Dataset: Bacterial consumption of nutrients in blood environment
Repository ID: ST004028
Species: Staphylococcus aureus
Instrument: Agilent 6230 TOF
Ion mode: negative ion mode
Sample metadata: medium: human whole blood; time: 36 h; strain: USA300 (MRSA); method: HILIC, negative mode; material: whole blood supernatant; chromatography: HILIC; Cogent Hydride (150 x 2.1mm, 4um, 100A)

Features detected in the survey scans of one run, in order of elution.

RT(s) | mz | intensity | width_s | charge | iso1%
712 | 570.843 | 1.6e4 | 73 | - | -
712 | 586.820 | 9.7e3 | 62 | - | -
712 | 548.848 | 8.3e3 | 15 | - | -
712 | 216.943 | 8.0e3 | 10 | - | -
712 | 174.859 | 7.5e3 | 15 | - | -
712 | 430.864 | 6.4e3 | 25 | - | -
713 | 716.778 | 6.6e3 | 19 | - | -
714 | 172.865 | 3.4e4 | 18 | - | -
714 | 164.835 | 1.7e4 | 20 | - | -
714 | 126.880 | 1.3e4 | 18 | - | -
715 | 654.805 | 7.4e3 | 23 | - | -
715 | 554.856 | 7.3e3 | 28 | - | -
715 | 648.796 | 7.3e3 | 70 | - | -
716 | 388.880 | 1.2e4 | 43 | - | -
716 | 408.879 | 8.2e3 | 16 | - | -
716 | 339.200 | 8.1e3 | 29 | - | -
716 | 654.797 | 7.6e3 | 23 | - | -
716 | 492.840 | 7.3e3 | 17 | - | -
716 | 218.957 | 6.3e3 | 32 | - | -
716 | 528.859 | 6.3e3 | 43 | - | -
717 | 440.886 | 1.7e4 | 79 | - | -
717 | 497.303 | 6.8e3 | 24 | - | -
717 | 92.927 | 6.4e3 | 8 | - | -
718 | 612.826 | 7.9e3 | 66 | - | -
718 | 191.944 | 7.1e3 | 45 | - | -
719 | 476.858 | 1.4e4 | 77 | - | -
719 | 326.917 | 1.3e4 | 24 | - | -
719 | 272.951 | 1.2e4 | 4 | - | -
719 | 294.885 | 1.1e4 | 51 | - | -
719 | 145.975 | 9.6e3 | 14 | - | -
719 | 336.913 | 6.5e3 | 12 | - | -
720 | 318.916 | 1.8e4 | 35 | - | -
720 | 324.927 | 1.0e4 | 30 | - | -
720 | 342.922 | 1.0e4 | 43 | - | -
720 | 250.951 | 9.0e3 | 12 | - | -
720 | 211.969 | 8.8e3 | 7 | - | -
720 | 111.878 | 8.8e3 | 8 | - | -
720 | 358.917 | 7.9e3 | 36 | - | -
720 | 344.917 | 7.2e3 | 40 | - | -
721 | 258.931 | 2.0e4 | 29 | - | -
721 | 238.943 | 1.5e4 | 23 | - | -
721 | 314.924 | 9.0e3 | 15 | - | -
721 | 286.935 | 7.1e3 | 19 | - | -
721 | 302.919 | 6.6e3 | 15 | - | -
722 | 206.957 | 2.4e4 | 8 | - | -
722 | 252.901 | 8.3e3 | 15 | - | -
723 | 190.889 | 2.5e4 | 16 | - | -
723 | 192.887 | 1.6e4 | 14 | - | -
723 | 186.855 | 1.0e4 | 17 | - | -
723 | 146.900 | 9.3e3 | 8 | - | -
723 | 144.911 | 9.2e3 | 10 | - | -
723 | 200.917 | 8.5e3 | 10 | - | -
723 | 192.924 | 8.4e3 | 18 | - | -
723 | 252.843 | 6.7e3 | 19 | - | -
724 | 248.850 | 2.1e4 | 17 | - | -
724 | 246.851 | 2.1e4 | 17 | - | -
724 | 140.866 | 1.7e4 | 20 | - | -
724 | 250.847 | 1.6e4 | 20 | - | -
724 | 198.923 | 1.1e4 | 13 | - | -
724 | 326.754 | 7.7e3 | 7 | - | -
724 | 199.849 | 6.9e3 | 14 | - | -
724 | 324.758 | 6.7e3 | 5 | - | -
724 | 412.887 | 6.4e3 | 12 | - | -
725 | 272.955 | 1.3e4 | 19 | - | -
725 | 262.936 | 9.0e3 | 47 | - | -
725 | 1038.013 | 8.6e3 | 10 | - | -
725 | 195.855 | 8.2e3 | 14 | - | -
725 | 340.929 | 6.3e3 | 10 | - | -
726 | 90.152 | 1.0e4 | 6 | - | -
726 | 262.932 | 8.7e3 | 10 | - | -
727 | 1021.658 | 1.1e4 | 14 | - | -
728 | 590.832 | 8.3e3 | 71 | - | -
729 | 522.848 | 8.4e3 | 50 | - | -
730 | 408.875 | 9.5e3 | 34 | - | -
730 | 420.890 | 7.9e3 | 74 | - | -
730 | 736.769 | 6.4e3 | 68 | - | -
731 | 616.833 | 9.1e3 | 56 | - | -
733 | 502.857 | 2.2e4 | 70 | - | -
733 | 175.960 | 1.5e4 | 74 | - | -
733 | 564.829 | 1.3e4 | 53 | - | -
733 | 548.848 | 1.2e4 | 35 | 1 | 43
733 | 278.910 | 8.4e3 | 35 | - | -
733 | 658.815 | 6.3e3 | 32 | - | -
734 | 434.871 | 3.6e4 | 52 | - | -
734 | 289.938 | 1.3e4 | 58 | - | -
734 | 538.831 | 1.1e4 | 70 | - | -
735 | 632.815 | 1.4e4 | 57 | - | -
735 | 1037.993 | 7.1e3 | 22 | - | -
736 | 418.892 | 2.7e4 | 55 | 1 | 22
736 | 606.815 | 1.1e4 | 67 | - | -
736 | 694.786 | 6.8e3 | 53 | - | -
737 | 254.933 | 8.5e3 | 7 | - | -
738 | 674.799 | 9.6e3 | 69 | - | -
738 | 402.910 | 9.3e3 | 16 | - | -
738 | 668.786 | 7.0e3 | 65 | - | -
739 | 284.929 | 3.0e4 | 41 | - | -
739 | 190.921 | 1.0e4 | 5 | - | -
739 | 652.804 | 6.7e3 | 41 | - | -
740 | 268.936 | 1.4e4 | 66 | - | -
740 | 358.921 | 8.9e3 | 4 | - | -
740 | 622.803 | 8.0e3 | 34 | - | -
740 | 654.802 | 6.2e3 | 30 | - | -
741 | 234.943 | 7.3e3 | 32 | - | -
742 | 258.936 | 1.8e4 | 16 | - | -
743 | 206.962 | 3.4e4 | 22 | - | -
743 | 320.898 | 6.5e3 | 23 | - | -
744 | 126.880 | 6.9e3 | 30 | - | -
744 | 276.944 | 6.4e3 | 7 | - | -
745 | 181.866 | 7.8e3 | 12 | - | -
746 | 267.939 | 9.8e3 | 63 | - | -
746 | 278.914 | 7.6e3 | 14 | - | -
746 | 220.960 | 7.6e3 | 17 | - | -
746 | 700.797 | 7.5e3 | 29 | - | -
748 | 554.848 | 6.6e3 | 13 | - | -
749 | 171.832 | 1.1e4 | 9 | - | -
749 | 554.856 | 7.5e3 | 15 | - | -
750 | 178.972 | 2.7e4 | 30 | - | -
750 | 258.931 | 1.5e4 | 29 | - | -
750 | 548.840 | 1.0e4 | 24 | 1 | 39
752 | 90.147 | 9.4e3 | 10 | - | -
752 | 171.863 | 6.3e3 | 10 | - | -
753 | 402.904 | 8.7e3 | 14 | - | -
753 | 656.869 | 7.7e3 | 17 | - | -
753 | 262.939 | 7.1e3 | 8 | - | -
755 | 110.984 | 1.1e4 | 34 | - | -
755 | 386.897 | 9.9e3 | 57 | - | -
756 | 181.975 | 1.6e4 | 27 | - | -
757 | 378.138 | 3.3e4 | 6 | 1 | 21
757 | 136.986 | 1.0e4 | 29 | - | -
757 | 300.122 | 9.8e3 | 4 | - | -
757 | 153.975 | 8.3e3 | 13 | - | -
757 | 182.979 | 7.1e3 | 22 | - | -
757 | 327.141 | 7.0e3 | 5 | - | -
757 | 638.820 | 6.3e3 | 8 | - | -
758 | 90.143 | 1.0e4 | 7 | - | -
758 | 424.898 | 8.1e3 | 14 | - | -
758 | 382.899 | 6.3e3 | 15 | - | -
759 | 560.823 | 7.1e3 | 42 | - | -
759 | 482.869 | 6.8e3 | 31 | - | -
759 | 86.986 | 6.6e3 | 9 | - | -
760 | 220.962 | 1.4e4 | 26 | - | -
760 | 1022.619 | 7.6e3 | 7 | - | -
760 | 524.844 | 6.3e3 | 17 | - | -
761 | 250.946 | 3.3e4 | 40 | - | -
761 | 508.866 | 8.6e3 | 35 | - | -
761 | 346.904 | 8.4e3 | 46 | - | -
761 | 550.849 | 7.1e3 | 13 | - | -
761 | 456.868 | 6.4e3 | 13 | - | -
761 | 492.857 | 6.4e3 | 15 | - | -
762 | 338.975 | 1.0e4 | 29 | - | -
762 | 350.922 | 9.4e3 | 32 | - | -
762 | 250.849 | 8.8e3 | 17 | - | -
762 | 186.964 | 8.3e3 | 30 | - | -
762 | 162.962 | 7.9e3 | 25 | - | -
762 | 189.958 | 7.2e3 | 31 | - | -
762 | 398.902 | 6.8e3 | 26 | - | -
763 | 292.937 | 2.8e4 | 64 | - | -
763 | 248.852 | 1.1e4 | 18 | - | -
763 | 402.899 | 9.1e3 | 17 | - | -
763 | 528.855 | 6.5e3 | 45 | - | -
763 | 184.949 | 6.3e3 | 24 | - | -
764 | 189.960 | 7.5e3 | 10 | - | -
764 | 262.943 | 7.3e3 | 15 | - | -
764 | 512.850 | 6.7e3 | 11 | - | -
764 | 406.898 | 6.3e3 | 20 | - | -
765 | 354.970 | 6.4e3 | 25 | - | -
766 | 111.880 | 7.9e3 | 7 | - | -
767 | 412.892 | 1.0e4 | 55 | - | -
767 | 291.942 | 9.9e3 | 31 | - | -
767 | 484.856 | 6.8e3 | 31 | - | -
768 | 306.935 | 2.5e4 | 39 | 1 | 21
768 | 171.834 | 1.6e4 | 21 | - | -
768 | 275.947 | 1.0e4 | 47 | - | -
768 | 522.846 | 6.7e3 | 11 | - | -
768 | 516.840 | 6.5e3 | 79 | - | -
769 | 416.878 | 8.1e3 | 34 | - | -
769 | 460.874 | 7.9e3 | 135 | - | -
769 | 396.903 | 7.3e3 | 21 | - | -
769 | 522.837 | 7.1e3 | 20 | - | -
770 | 340.924 | 1.6e4 | 53 | 1 | 24
770 | 270.947 | 1.0e4 | 15 | - | -
770 | 408.883 | 9.2e3 | 8 | - | -
770 | 281.937 | 8.3e3 | 50 | - | -
771 | 190.942 | 9.0e3 | 8 | - | -
771 | 558.833 | 6.4e3 | 32 | - | -
772 | 294.887 | 8.9e3 | 6 | - | -
772 | 235.927 | 7.2e3 | 11 | - | -
772 | 548.832 | 6.5e3 | 11 | - | -
773 | 178.961 | 1.5e4 | 7 | - | -
773 | 414.886 | 9.8e3 | 78 | - | -
773 | 959.992 | 7.2e3 | 131 | - | -
773 | 299.838 | 7.0e3 | 11 | - | -
773 | 560.817 | 6.3e3 | 65 | - | -
774 | 164.835 | 2.0e4 | 18 | - | -
774 | 326.920 | 1.5e4 | 67 | - | -
774 | 410.894 | 1.0e4 | 27 | - | -
774 | 388.882 | 9.7e3 | 5 | - | -
774 | 1038.000 | 8.4e3 | 21 | - | -
774 | 223.948 | 6.8e3 | 32 | - | -
774 | 246.939 | 6.5e3 | 6 | - | -
